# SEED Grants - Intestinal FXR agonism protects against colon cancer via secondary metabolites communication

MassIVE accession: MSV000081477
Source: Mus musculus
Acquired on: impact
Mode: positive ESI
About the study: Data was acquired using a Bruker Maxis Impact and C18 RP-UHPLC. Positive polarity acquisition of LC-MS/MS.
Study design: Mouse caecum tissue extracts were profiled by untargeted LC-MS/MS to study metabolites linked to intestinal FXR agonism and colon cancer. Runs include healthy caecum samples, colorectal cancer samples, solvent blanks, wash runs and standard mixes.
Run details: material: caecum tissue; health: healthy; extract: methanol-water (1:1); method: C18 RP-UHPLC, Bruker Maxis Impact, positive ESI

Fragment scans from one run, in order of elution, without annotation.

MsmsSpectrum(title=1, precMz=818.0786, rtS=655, mz=np.array([795.524,737.488,679.450,641.919,621.407,583.379,563.360,505.327,447.283,389.248,291.211,244.157,233.169,215.139,175.130,157.120,117.088,115.074]), intensity=np.array([24,42,27,24,43,32,28,41,27,31,35,25,100,23,62,34,43,43]))

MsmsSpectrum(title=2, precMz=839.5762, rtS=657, mz=np.array([826.048,825.800,795.527,737.490,699.461,679.452,641.417,621.408,583.384,554.362,505.323,496.324,447.285,380.240,233.171,186.118,175.130,117.090]), intensity=np.array([46,53,65,53,50,67,41,47,37,43,70,60,38,40,100,41,93,93]))

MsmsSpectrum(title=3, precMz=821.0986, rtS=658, mz=np.array([795.531,737.492,679.450,670.444,641.421,621.404,612.401,583.383,563.369,554.363,525.341,505.324,496.323,467.302,447.285,233.170,175.129,117.089]), intensity=np.array([70,60,67,46,41,57,46,38,60,42,40,49,54,47,63,100,86,79]))

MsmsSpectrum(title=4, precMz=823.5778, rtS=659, mz=np.array([795.532,737.488,699.461,670.444,621.409,583.383,563.368,554.364,525.342,505.325,496.320,467.300,447.286,438.280,233.171,186.121,175.129,117.089]), intensity=np.array([69,72,61,69,65,70,72,71,84,70,88,66,71,75,95,69,100,79]))

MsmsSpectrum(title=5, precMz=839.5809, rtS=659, mz=np.array([795.530,679.448,670.445,621.405,612.407,583.888,563.370,554.363,505.326,496.324,467.301,447.283,438.277,233.170,186.121,175.131,117.088,115.072]), intensity=np.array([54,48,67,55,51,52,51,45,79,61,46,50,45,97,59,97,100,45]))

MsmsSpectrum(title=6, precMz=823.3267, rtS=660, mz=np.array([795.529,737.486,679.446,641.422,612.400,583.881,563.368,554.364,525.341,505.324,467.299,447.284,409.259,389.247,233.170,186.120,175.129,117.089]), intensity=np.array([69,66,62,62,86,68,79,65,77,65,63,69,69,66,96,76,100,84]))

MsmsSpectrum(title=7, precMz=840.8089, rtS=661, mz=np.array([840.810,826.300,826.055,825.545,737.487,670.942,621.411,612.404,583.880,563.363,554.360,525.343,496.328,447.282,409.263,233.172,186.123,117.088]), intensity=np.array([100,64,88,61,63,87,61,70,67,62,81,67,65,98,73,81,85,81]))

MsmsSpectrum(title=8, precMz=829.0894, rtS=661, mz=np.array([827.053,826.804,826.553,826.309,826.054,825.804,825.557,757.492,670.429,642.430,563.367,554.857,505.329,447.288,291.213,233.171,175.130,117.088]), intensity=np.array([10,27,39,88,100,86,27,7,8,7,10,9,7,10,7,8,20,11]))

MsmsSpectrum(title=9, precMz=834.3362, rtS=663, mz=np.array([796.529,795.532,737.484,680.448,679.456,641.424,563.367,505.326,496.317,447.287,438.282,389.249,291.211,233.172,215.158,175.131,157.120,117.089]), intensity=np.array([27,33,50,23,30,21,45,67,27,46,27,33,42,64,19,100,24,53]))

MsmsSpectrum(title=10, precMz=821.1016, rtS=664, mz=np.array([795.530,737.496,679.454,621.410,612.402,583.381,563.370,554.367,505.329,496.318,467.299,447.288,389.243,291.214,233.172,186.120,175.130,117.089]), intensity=np.array([47,40,51,49,33,34,50,32,56,32,31,49,35,32,73,49,100,73]))

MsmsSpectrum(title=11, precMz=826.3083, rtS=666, mz=np.array([826.308,795.535,737.492,641.931,621.404,612.404,583.379,563.367,525.341,505.328,496.322,467.302,447.288,438.281,409.259,380.240,233.171,186.121]), intensity=np.array([100,67,52,47,44,57,52,47,86,51,77,66,49,54,56,53,56,60]))

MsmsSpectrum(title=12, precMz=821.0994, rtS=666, mz=np.array([795.526,737.489,679.449,670.436,641.425,621.410,583.386,563.368,554.363,505.326,467.303,447.288,389.244,291.212,233.170,186.121,175.129,117.089]), intensity=np.array([46,55,44,35,43,38,43,60,40,50,42,55,39,33,89,44,100,53]))

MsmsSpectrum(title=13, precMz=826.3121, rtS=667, mz=np.array([826.306,795.531,737.491,699.464,679.448,641.928,641.424,612.406,583.386,563.368,554.364,525.342,496.319,467.301,447.287,233.171,175.131,117.088]), intensity=np.array([100,44,51,39,38,39,58,52,52,41,40,59,66,54,47,38,41,50]))

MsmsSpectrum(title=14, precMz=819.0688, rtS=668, mz=np.array([795.540,737.494,621.406,612.410,583.377,563.370,525.344,505.330,496.324,447.281,389.249,291.211,233.172,186.120,175.130,157.118,117.089,115.072]), intensity=np.array([61,41,52,36,36,30,35,39,30,50,40,60,100,61,79,42,73,37]))

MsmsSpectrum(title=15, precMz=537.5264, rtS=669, mz=np.array([300.306,299.299,283.278,282.274,281.289,254.245]), intensity=np.array([4,11,20,100,17,3]))

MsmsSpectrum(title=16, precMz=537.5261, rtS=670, mz=np.array([299.298,283.277,282.274,281.290]), intensity=np.array([6,17,100,11]))

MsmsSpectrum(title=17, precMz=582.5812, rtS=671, mz=np.array([310.305,300.296,299.300,284.286,283.276,282.276,281.291]), intensity=np.array([3,6,30,4,12,100,31]))

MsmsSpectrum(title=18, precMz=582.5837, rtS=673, mz=np.array([538.526,537.524,300.305,299.303,298.060,284.281,283.275,282.274,281.289,197.025,190.035,176.062,175.073,166.054,156.943]), intensity=np.array([4,3,13,44,3,5,25,100,16,3,3,4,4,3,3]))

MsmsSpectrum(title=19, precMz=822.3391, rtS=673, mz=np.array([795.530,737.488,679.452,670.444,621.409,612.404,563.368,554.360,525.341,505.330,496.322,447.288,291.212,233.170,186.120,175.131,157.120,117.090]), intensity=np.array([82,76,67,50,60,63,71,58,53,88,50,72,50,100,50,86,51,67]))

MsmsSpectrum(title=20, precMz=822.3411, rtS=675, mz=np.array([795.532,737.492,679.450,670.447,641.929,621.409,583.384,563.369,554.365,525.344,505.326,467.301,447.288,409.260,233.171,186.120,175.130,117.089]), intensity=np.array([60,82,73,53,49,77,52,66,69,66,71,51,78,54,98,63,100,92]))

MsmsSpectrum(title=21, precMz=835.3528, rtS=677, mz=np.array([796.540,795.531,737.491,679.450,621.407,612.403,563.366,554.359,525.343,505.328,447.284,438.281,389.246,291.213,233.171,175.130,157.120,117.090]), intensity=np.array([33,45,42,33,46,40,56,34,29,53,48,36,28,32,96,100,39,75]))

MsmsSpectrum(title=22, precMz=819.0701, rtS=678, mz=np.array([795.523,738.494,737.493,728.491,679.451,641.421,621.410,583.383,563.369,505.324,487.314,291.214,233.173,206.135,186.122,175.130,117.089,115.075]), intensity=np.array([21,26,47,20,30,34,27,20,57,53,21,24,100,23,22,94,99,29]))

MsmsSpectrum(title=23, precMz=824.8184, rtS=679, mz=np.array([795.532,737.491,679.446,641.424,621.409,583.385,563.368,525.340,505.326,496.321,447.287,438.281,409.259,389.244,233.170,175.130,157.123,117.088]), intensity=np.array([83,54,66,57,82,58,66,55,70,81,80,58,57,52,61,100,54,94]))

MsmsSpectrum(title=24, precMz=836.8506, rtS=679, mz=np.array([795.533,737.487,728.487,679.451,641.430,621.409,612.408,563.367,554.363,505.330,447.289,389.245,233.172,215.141,186.120,175.131,157.120,117.088]), intensity=np.array([52,49,41,60,40,54,56,49,68,67,69,51,100,43,67,96,60,92]))

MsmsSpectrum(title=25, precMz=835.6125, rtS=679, mz=np.array([795.536,737.497,679.452,670.453,621.412,612.400,583.387,563.370,554.367,505.325,447.286,389.246,291.215,233.173,186.121,175.130,157.120,117.089]), intensity=np.array([47,47,46,29,49,32,32,40,34,56,52,56,40,91,44,100,50,93]))

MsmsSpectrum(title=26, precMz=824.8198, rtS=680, mz=np.array([795.528,737.493,728.488,699.467,679.449,641.425,621.410,612.903,612.405,583.384,525.345,505.329,467.300,447.286,389.245,233.172,175.130,117.089]), intensity=np.array([70,82,61,48,60,59,70,49,77,52,52,81,94,86,59,81,100,52]))

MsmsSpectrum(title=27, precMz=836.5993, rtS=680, mz=np.array([795.529,737.493,679.450,641.925,621.415,612.406,583.381,563.368,554.365,505.324,496.321,447.285,438.279,291.213,233.171,186.120,175.130,117.089]), intensity=np.array([32,38,48,29,44,34,30,29,33,37,44,44,33,34,100,37,68,66]))

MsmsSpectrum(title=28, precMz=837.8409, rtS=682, mz=np.array([795.532,737.497,679.449,670.446,621.413,563.370,554.365,525.341,505.327,496.329,447.288,438.284,389.246,291.212,233.170,186.121,175.130,117.089]), intensity=np.array([49,54,52,50,72,68,75,49,60,45,70,51,47,50,85,46,100,84]))

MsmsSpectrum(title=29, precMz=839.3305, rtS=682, mz=np.array([795.536,757.510,737.491,699.468,679.455,641.430,621.411,583.888,583.385,563.371,525.343,505.329,496.324,389.247,233.171,186.120,175.131,117.089]), intensity=np.array([68,55,49,55,77,52,53,49,50,68,73,54,52,54,100,57,55,72]))

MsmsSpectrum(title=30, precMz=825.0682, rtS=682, mz=np.array([795.541,737.493,679.450,670.946,670.447,621.409,583.383,563.366,554.362,525.342,505.329,496.324,447.292,438.280,389.243,233.173,175.130,117.090]), intensity=np.array([75,50,58,52,50,61,57,61,64,65,94,52,68,60,60,100,65,60]))
